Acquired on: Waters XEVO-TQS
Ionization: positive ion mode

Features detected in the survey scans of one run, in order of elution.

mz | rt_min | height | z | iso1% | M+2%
118.998 | 2.39 | 8.5e6 | - | - | -
119.062 | 2.39 | 7.6e6 | - | - | -
119.126 | 2.39 | 7.3e6 | - | - | -
119.254 | 2.39 | 7.1e6 | - | - | -
119.190 | 2.39 | 7.1e6 | - | - | -
118.870 | 2.39 | 7.0e6 | - | - | -
118.806 | 2.39 | 7.0e6 | - | - | -
118.934 | 2.39 | 6.5e6 | - | - | -
163.865 | 2.39 | 6.2e6 | - | - | -
118.678 | 2.39 | 6.1e6 | - | - | -
118.613 | 2.39 | 5.0e6 | - | - | -
362.345 | 2.39 | 4.6e6 | - | - | -
118.742 | 2.39 | 4.4e6 | - | - | -
119.318 | 2.39 | 4.0e6 | - | - | -
362.409 | 2.39 | 3.7e6 | - | - | -
183.131 | 2.44 | 5.4e6 | - | - | -
182.747 | 2.44 | 4.3e6 | - | - | -
182.875 | 2.44 | 4.2e6 | - | - | -
167.129 | 2.44 | 4.0e6 | - | - | -
182.619 | 2.44 | 3.6e6 | - | - | -
182.683 | 2.44 | 3.1e6 | - | - | -
97.812 | 2.50 | 9.6e6 | - | - | -
257.121 | 2.50 | 9.5e6 | - | - | -
97.684 | 2.50 | 9.5e6 | - | - | -
339.175 | 2.50 | 9.4e6 | - | - | -
181.595 | 2.50 | 9.2e6 | - | - | -
262.433 | 2.50 | 9.1e6 | - | - | -
97.748 | 2.50 | 8.9e6 | - | - | -
257.057 | 2.50 | 8.6e6 | - | - | -
199.260 | 2.50 | 8.6e6 | - | - | -
140.759 | 2.50 | 8.5e6 | - | - | -
98.132 | 2.50 | 8.5e6 | - | - | -
255.904 | 2.50 | 8.5e6 | - | - | -
164.633 | 2.50 | 8.4e6 | - | - | -
338.279 | 2.50 | 8.2e6 | - | - | -
181.787 | 2.50 | 8.2e6 | - | - | -
140.631 | 2.50 | 8.1e6 | - | - | -
182.171 | 2.50 | 8.1e6 | - | - | -
139.287 | 2.50 | 7.9e6 | - | - | -
140.887 | 2.50 | 7.8e6 | - | - | -
